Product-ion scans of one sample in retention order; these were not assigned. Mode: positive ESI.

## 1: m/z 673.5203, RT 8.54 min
{"peak_list": [[142.9136, 520], [161.0237, 539], [197.9747, 833], [219.0632, 1050], [265.9623, 880], [357.2549, 1617], [361.2345, 643], [383.2833, 662], [401.2302, 568], [401.2857, 1816], [402.2842, 956], [415.2103, 662], [417.2234, 1135], [419.2319, 861], [445.3165, 2688], [446.3294, 1116], [447.3177, 624], [489.3313, 568], [529.4052, 653], [603.4338, 539], [607.4254, 1022], [669.4687, 2905], [669.9646, 8506], [670.3802, 956], [670.4645, 9253], [670.9635, 4058], [671.4693, 2374], [673.5166, 10000]]}

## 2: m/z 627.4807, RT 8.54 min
{"peak_list": [[126.0978, 421], [158.9787, 574], [165.0813, 469], [173.1385, 526], [217.1207, 421], [217.9243, 440], [219.0595, 3081], [220.0590, 842], [221.0589, 459], [251.1212, 632], [260.1792, 431], [287.1253, 507], [327.9380, 593], [343.1738, 459], [345.2020, 660], [345.2439, 411], [346.1990, 641], [347.1419, 421], [347.1685, 431], [371.1737, 488], [371.2063, 660], [399.2648, 526], [419.3036, 431], [437.2367, 421], [497.2852, 555], [561.4201, 612], [625.4432, 411], [627.4800, 10000]]}

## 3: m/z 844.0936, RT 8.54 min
{"peak_list": [[48.9701, 757], [123.0439, 668], [158.9737, 745], [189.8808, 680], [191.1022, 719], [226.9524, 1347], [257.9388, 732], [265.9606, 783], [277.1289, 732], [282.9456, 719], [304.9713, 706], [337.1098, 1092], [351.2094, 834], [362.9277, 860], [473.2339, 732], [519.1696, 719], [745.5382, 668], [809.0374, 655], [820.2036, 668], [828.0449, 680], [840.0417, 655], [840.2838, 706], [840.5812, 898], [841.3909, 655], [841.5616, 2221], [841.6041, 2157], [842.5792, 2900], [844.0923, 10000]]}

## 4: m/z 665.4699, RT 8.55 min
{"peak_list": [[130.1651, 2901], [149.1879, 2592], [153.0861, 2592], [158.9647, 3576], [158.9978, 2901], [200.1041, 3058], [226.9557, 2798], [227.1254, 2798], [255.1106, 3419], [265.1002, 2850], [267.1568, 2592], [286.1759, 2488], [305.1781, 2488], [318.1808, 2747], [325.1854, 2695], [378.1952, 2592], [397.1477, 2592], [429.2789, 3368], [599.8900, 2541], [601.4398, 2695], [612.9203, 2798], [619.4542, 2747], [661.3331, 2644], [662.4478, 5596], [663.3040, 5336], [663.4671, 7413], [663.7987, 5081], [665.4741, 10000]]}

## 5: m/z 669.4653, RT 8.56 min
{"peak_list": [[158.9578, 81], [226.9520, 100], [311.2929, 75], [401.2281, 64], [417.2244, 125], [577.4376, 50], [602.4334, 53], [605.4431, 55], [646.4268, 61], [647.7777, 61], [655.1911, 56], [665.9237, 52], [666.1968, 55], [666.4969, 88], [667.4516, 122], [667.9644, 56], [669.4648, 10000]]}

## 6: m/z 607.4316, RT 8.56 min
{"peak_list": [[45.9646, 645], [95.0829, 714], [97.0181, 840], [111.0791, 630], [121.0690, 588], [129.9928, 588], [144.9319, 826], [157.9401, 672], [163.1200, 854], [167.1049, 602], [197.0758, 1779], [226.9479, 756], [228.9697, 798], [252.8735, 700], [264.1591, 616], [265.1458, 728], [308.1942, 714], [319.2284, 756], [335.1545, 812], [371.2936, 686], [433.3413, 1443], [434.3536, 658], [499.1632, 588], [573.8546, 911], [604.7367, 588], [604.9470, 700], [605.4407, 3250], [607.4318, 10000]]}

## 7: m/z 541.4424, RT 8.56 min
{"peak_list": [[45.9579, 371], [129.9883, 480], [161.0970, 393], [183.0951, 480], [200.9519, 829], [252.8735, 360], [283.1600, 426], [287.1627, 513], [289.1712, 524], [305.0152, 360], [313.9037, 622], [337.0575, 393], [353.0881, 611], [383.6602, 458], [399.3188, 426], [433.7141, 448], [475.4475, 338], [483.4460, 426], [485.4243, 338], [505.8497, 393], [511.3657, 502], [512.2790, 437], [527.3716, 382], [538.3929, 448], [538.9883, 360], [539.3392, 349], [539.4351, 590], [541.4424, 10000]]}

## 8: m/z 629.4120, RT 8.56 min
{"peak_list": [[71.9822, 1300], [133.1083, 1024], [151.0739, 1130], [153.0946, 1088], [155.0668, 1045], [214.1687, 1002], [216.9247, 1109], [219.0620, 7891], [220.0751, 938], [261.1137, 981], [307.9743, 1066], [313.2324, 1813], [339.2442, 1556], [345.2057, 2644], [346.2069, 938], [347.2190, 4221], [357.2590, 1536], [358.2686, 1151], [369.1853, 981], [411.3570, 1365], [449.3281, 1215], [468.2254, 1024], [533.6740, 1066], [603.3096, 1172], [627.4744, 8467], [627.5402, 1578], [627.7610, 1642], [629.4122, 10000]]}

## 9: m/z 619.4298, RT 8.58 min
{"peak_list": [[153.0896, 553], [155.0965, 577], [199.1517, 565], [206.9866, 553], [209.0772, 3906], [210.0787, 614], [210.1126, 712], [239.1174, 602], [257.0997, 590], [263.1580, 553], [284.1948, 553], [305.1193, 553], [307.1931, 627], [333.0970, 540], [333.1697, 639], [334.1685, 848], [355.0486, 602], [361.2350, 577], [443.3226, 565], [443.3517, 565], [573.3828, 639], [582.8881, 676], [585.4161, 565], [603.4022, 590], [615.9511, 676], [617.4383, 3674], [617.9291, 688], [619.4340, 10000]]}

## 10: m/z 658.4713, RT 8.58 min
{"peak_list": [[173.1553, 2868], [214.1549, 1899], [233.0771, 1527], [243.1812, 1415], [327.9958, 1080], [351.2258, 1192], [365.1320, 1937], [366.1653, 1192], [373.1928, 1117], [399.2099, 1545], [401.2279, 10000], [402.2320, 1992], [403.2374, 1807], [412.3537, 1378], [429.2779, 1937], [495.2667, 1415], [544.4046, 1285], [551.3328, 1173], [615.4115, 1378], [619.4403, 1080], [652.5823, 1043], [654.9366, 1062], [655.4507, 4489], [655.4908, 2198], [655.9350, 1918], [656.4854, 1621], [656.6168, 1323], [658.4668, 6759]]}

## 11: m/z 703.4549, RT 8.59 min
{"peak_list": [[158.9577, 477], [226.9520, 2957], [261.1447, 490], [318.1704, 621], [362.9263, 1412], [365.1312, 778], [417.2193, 896], [418.2255, 621], [430.9087, 798], [488.3683, 471], [495.2643, 438], [551.3173, 536], [607.3937, 582], [663.4513, 543], [669.4642, 10000], [669.8836, 484], [669.9648, 7354], [670.4700, 2800], [670.5498, 445], [670.9633, 1033], [699.4938, 438], [699.5298, 504], [699.5506, 549], [700.4581, 464], [700.5043, 497], [700.5552, 425], [701.4937, 3833], [701.6205, 517]]}

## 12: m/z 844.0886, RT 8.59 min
{"peak_list": [[184.0812, 538], [184.1648, 446], [259.1540, 528], [263.1580, 437], [265.9646, 455], [285.1309, 437], [305.1575, 483], [365.1363, 610], [375.1774, 501], [430.9193, 683], [505.1207, 501], [541.8450, 519], [669.9990, 465], [687.4678, 747], [721.5085, 501], [727.4960, 556], [814.0570, 528], [821.6432, 519], [822.8977, 455], [823.2001, 474], [840.6053, 838], [840.6611, 510], [841.5714, 2187], [841.6096, 956], [841.6977, 474], [841.9744, 446], [842.5807, 1002], [844.0903, 10000]]}

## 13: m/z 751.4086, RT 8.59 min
{"peak_list": [[226.9589, 456], [265.9590, 491], [647.4350, 426], [669.4653, 704], [669.9692, 586], [685.4410, 1693], [686.4401, 557], [709.3786, 10000], [710.3808, 5874], [711.3757, 4927], [712.3766, 2747], [713.3857, 627], [727.8305, 450], [747.5384, 610], [747.5834, 403], [748.5122, 1006], [749.0036, 657], [749.5211, 1332], [749.5688, 592]]}

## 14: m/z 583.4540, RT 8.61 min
{"peak_list": [[88.9398, 428], [133.0969, 500], [150.9934, 384], [169.8913, 428], [172.2189, 562], [178.1220, 375], [191.0668, 366], [195.0592, 366], [221.1096, 375], [226.9491, 357], [229.1622, 491], [252.8989, 455], [284.3225, 401], [301.1808, 491], [327.1897, 750], [328.1691, 357], [329.2022, 812], [341.1921, 446], [355.2439, 392], [363.3212, 401], [390.9000, 401], [411.3632, 437], [419.8828, 375], [427.2986, 455], [451.2572, 446], [453.9305, 410], [514.1263, 366], [583.4539, 10000]]}

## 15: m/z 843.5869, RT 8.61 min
{"peak_list": [[90.9806, 414], [226.9419, 399], [226.9619, 473], [265.9612, 540], [319.1564, 362], [362.9212, 872], [411.3614, 562], [415.2707, 392], [430.9131, 384], [447.2738, 370], [466.4117, 406], [485.3108, 362], [502.4032, 362], [503.3575, 377], [567.8875, 540], [575.4185, 384], [601.4555, 370], [727.7670, 458], [772.4484, 406], [777.4693, 377], [778.5065, 399], [812.5381, 421], [825.5591, 414], [839.5922, 532], [841.0850, 480], [841.3520, 547], [841.5943, 2195], [843.5861, 10000]]}

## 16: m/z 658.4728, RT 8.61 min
{"peak_list": [[115.1106, 1218], [173.1516, 1597], [214.1526, 1394], [231.1997, 1015], [289.2339, 907], [345.2112, 907], [401.2290, 10000], [402.2347, 3615], [411.3560, 1177], [412.3687, 1150], [429.2788, 2030], [439.2052, 947], [485.3403, 1462], [486.3627, 853], [487.3032, 934], [487.3336, 1353], [495.2656, 1177], [551.3199, 1706], [591.4672, 1231], [607.3876, 826], [633.0670, 934], [654.9423, 1177], [655.4399, 1556], [655.4885, 1624], [655.9529, 1056], [656.4126, 1110], [656.4653, 1570], [658.4697, 5521]]}

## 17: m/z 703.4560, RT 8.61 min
{"peak_list": [[226.9505, 2230], [300.9035, 421], [362.9259, 1047], [417.2227, 490], [430.9155, 1781], [498.8941, 455], [524.8406, 401], [545.4096, 571], [551.3369, 707], [607.3880, 856], [663.4540, 1027], [667.4518, 428], [669.4651, 10000], [669.9663, 7646], [670.1388, 517], [670.4671, 3772], [670.9678, 1040], [671.9623, 469], [685.4626, 401], [699.4885, 408], [699.5471, 537], [700.4844, 455], [700.5772, 598], [701.1494, 428], [701.4957, 5586], [701.8182, 462]]}

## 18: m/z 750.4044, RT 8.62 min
{"peak_list": [[135.1119, 502], [331.1428, 964], [333.0671, 475], [339.1749, 475], [387.2113, 576], [388.2134, 536], [417.2262, 529], [431.1129, 536], [463.2659, 569], [471.1436, 670], [487.1750, 663], [653.3165, 1052], [654.3126, 717], [669.4675, 609], [669.9676, 616], [677.2950, 469], [685.4304, 2096], [686.4395, 482], [693.3511, 2391], [694.3507, 1440], [695.3412, 1915], [696.3448, 804], [709.3777, 10000], [710.3812, 5767], [711.3800, 6323], [712.3846, 2793], [747.5356, 864], [748.5394, 589]]}

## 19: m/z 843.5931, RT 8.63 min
{"peak_list": [[129.9877, 415], [177.0255, 470], [181.0913, 359], [185.1113, 366], [186.1272, 359], [209.1271, 339], [226.9531, 518], [265.9638, 760], [395.9181, 366], [402.2861, 332], [430.9108, 456], [500.3608, 345], [566.8966, 456], [669.4561, 332], [775.5652, 339], [783.5548, 359], [795.3999, 339], [797.8526, 408], [807.5599, 401], [814.3496, 380], [817.2576, 380], [819.4648, 366], [823.8596, 353], [835.9102, 353], [840.5800, 491], [841.5969, 1057], [841.7214, 442], [843.5888, 10000]]}

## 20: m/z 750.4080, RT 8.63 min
{"peak_list": [[147.1162, 549], [315.0510, 584], [331.1440, 463], [333.0704, 408], [449.1242, 453], [471.1519, 493], [489.1956, 463], [505.1993, 423], [653.3253, 473], [669.4657, 604], [670.4827, 463], [685.4281, 831], [686.4328, 700], [693.3512, 2271], [693.4416, 544], [694.3595, 1002], [695.3487, 1722], [709.3804, 10000], [710.3835, 4949], [710.4725, 624], [711.3800, 4075], [712.3871, 2377], [713.3913, 695], [747.5314, 458], [748.5300, 1395]]}

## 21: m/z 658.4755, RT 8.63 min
{"peak_list": [[115.1090, 1789], [173.1539, 3220], [185.1339, 1574], [205.1975, 1163], [233.0780, 1109], [347.3288, 1109], [375.2099, 1199], [399.2112, 1288], [401.2303, 10000], [402.2370, 3487], [402.2799, 1539], [411.3101, 1127], [411.3601, 2111], [412.3654, 3059], [429.2793, 1467], [439.1993, 1234], [443.3138, 1288], [444.1097, 1145], [495.2630, 2541], [545.3823, 1378], [551.3203, 2380], [601.4529, 1216], [607.3887, 2326], [619.4338, 1395], [655.4498, 1539], [655.5007, 2683], [655.9796, 1646], [658.4703, 7495]]}

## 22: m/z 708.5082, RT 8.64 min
{"peak_list": [[111.0858, 1710], [137.1028, 1644], [253.1527, 2632], [265.9597, 1776], [365.1329, 4146], [383.1452, 7402], [427.3039, 2698], [439.2043, 8188], [440.2037, 2401], [449.3255, 1710], [495.2666, 9341], [496.2647, 3455], [497.2775, 2040], [533.8458, 1677], [551.3269, 10000], [607.3918, 7334], [608.3962, 4111], [609.3825, 2203], [618.7856, 1941], [637.3890, 1908], [663.4438, 3782], [669.9534, 2236], [670.4542, 1941], [670.9642, 2698], [686.8065, 1743], [704.5021, 2993], [705.4734, 2007], [705.5142, 3618]]}

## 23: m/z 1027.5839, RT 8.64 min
{"peak_list": [[265.9655, 696], [365.1364, 10000], [366.1388, 2462], [367.1399, 589], [367.1811, 423], [685.4358, 1722], [686.4433, 457], [1024.6708, 516]]}

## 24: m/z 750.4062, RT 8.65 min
{"peak_list": [[147.1174, 680], [251.0888, 566], [315.0622, 566], [331.1483, 744], [387.2104, 623], [388.2141, 998], [471.1469, 731], [487.1830, 756], [488.1783, 750], [489.1835, 547], [505.1904, 858], [521.2167, 642], [631.4182, 553], [653.3188, 642], [669.9691, 553], [685.4258, 871], [693.3460, 2905], [694.3482, 2180], [695.3376, 1316], [696.3631, 655], [709.3768, 10000], [710.3818, 4197], [711.3806, 6826], [712.3820, 2834], [713.3873, 897], [747.5312, 756], [748.5015, 795], [748.5414, 598]]}

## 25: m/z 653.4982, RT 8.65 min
{"peak_list": [[91.0015, 810], [133.0603, 717], [137.8415, 701], [140.0495, 748], [157.0992, 779], [193.0372, 810], [240.1274, 779], [241.1021, 1479], [299.9627, 763], [329.2184, 732], [338.1138, 763], [349.1908, 779], [365.1316, 717], [371.2519, 748], [382.9909, 810], [397.7195, 966], [401.2313, 10000], [402.2405, 1838], [409.2831, 950], [439.3067, 981], [458.0538, 841], [524.0666, 748], [628.4277, 934], [631.4922, 810], [650.4705, 1449], [651.4335, 763], [651.4930, 1511], [653.4974, 9316]]}

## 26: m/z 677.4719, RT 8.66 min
{"peak_list": [[204.7842, 2622], [207.8690, 3252], [239.0972, 2330], [247.1639, 2622], [249.1093, 5342], [253.2027, 2622], [263.0875, 2913], [266.0373, 2717], [267.1146, 6650], [311.1725, 2379], [337.1017, 2379], [337.2120, 2427], [345.2224, 2864], [347.2131, 3301], [349.1648, 2524], [356.7786, 2766], [365.1380, 3398], [366.1468, 3108], [397.2009, 2524], [437.3582, 2524], [487.3457, 2427], [637.4025, 2524], [648.0043, 3203], [674.5142, 3884], [674.8936, 2476], [675.4982, 4902], [675.5680, 2961], [677.4799, 10000]]}

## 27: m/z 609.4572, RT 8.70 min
{"peak_list": [[129.9885, 3591], [131.0585, 3451], [135.0057, 3802], [145.1011, 3239], [159.1171, 4012], [161.1351, 3941], [195.0681, 3731], [197.0777, 5419], [230.1358, 3380], [233.1107, 3451], [239.1240, 3308], [267.1619, 3873], [284.2691, 3660], [315.1534, 3380], [316.2939, 3451], [334.9839, 3308], [361.1680, 3168], [383.2713, 3308], [432.2747, 3731], [441.3055, 4083], [450.2102, 4225], [458.3136, 4154], [536.5451, 3941], [539.4694, 3308], [544.4412, 3731], [605.4714, 3380], [606.4377, 8941], [607.4538, 10000]]}

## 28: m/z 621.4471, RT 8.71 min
{"peak_list": [[95.0443, 1089], [129.9862, 1283], [159.1246, 1089], [169.0397, 1259], [207.0556, 1162], [209.0813, 2034], [211.0941, 4043], [263.1572, 1211], [265.9563, 1017], [308.1842, 1283], [313.1772, 2712], [336.1788, 1041], [340.3848, 1138], [341.3503, 1066], [351.0290, 1187], [365.1355, 1017], [408.8488, 1041], [465.3734, 1089], [516.3746, 1041], [519.4247, 1066], [550.3079, 1307], [553.3953, 3196], [554.3867, 2107], [578.4117, 1187], [588.4137, 1089], [618.4448, 3486], [619.4515, 10000], [621.4520, 7407]]}

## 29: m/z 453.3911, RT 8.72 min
{"peak_list": [[121.0077, 619], [128.0008, 619], [132.9408, 481], [135.0771, 807], [153.8952, 756], [184.8942, 687], [187.0419, 550], [193.8251, 584], [262.0881, 653], [313.2275, 584], [341.1219, 756], [355.6559, 464], [366.9229, 894], [378.3966, 721], [383.2823, 412], [417.1891, 395], [421.3790, 498], [431.1253, 653], [451.2183, 704], [453.3900, 10000]]}

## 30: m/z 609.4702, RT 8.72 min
{"peak_list": [[151.0788, 655], [183.1031, 670], [193.1364, 670], [211.0979, 774], [226.9488, 714], [265.9622, 774], [267.1830, 863], [283.0696, 610], [313.1958, 655], [321.1640, 595], [329.2467, 774], [431.2781, 699], [453.4259, 655], [457.3979, 863], [457.8782, 670], [495.8676, 699], [568.4177, 670], [568.5126, 699], [574.4023, 610], [590.7253, 789], [593.6433, 685], [606.4343, 1652], [606.5049, 774], [607.3604, 625], [607.4481, 2396], [607.5059, 789], [607.9073, 625], [609.4684, 10000]]}

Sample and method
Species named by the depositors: Homo sapiens
Acquired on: maXis
Preparation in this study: Swabs of laptop surface extracted and analysed by LC-MS/MS on a Bruker maXis instrument.
Study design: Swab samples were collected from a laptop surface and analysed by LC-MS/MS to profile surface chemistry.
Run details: material: laptop surface swab; setting: laptop surface
Data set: laptop v3
Tags: Laptop
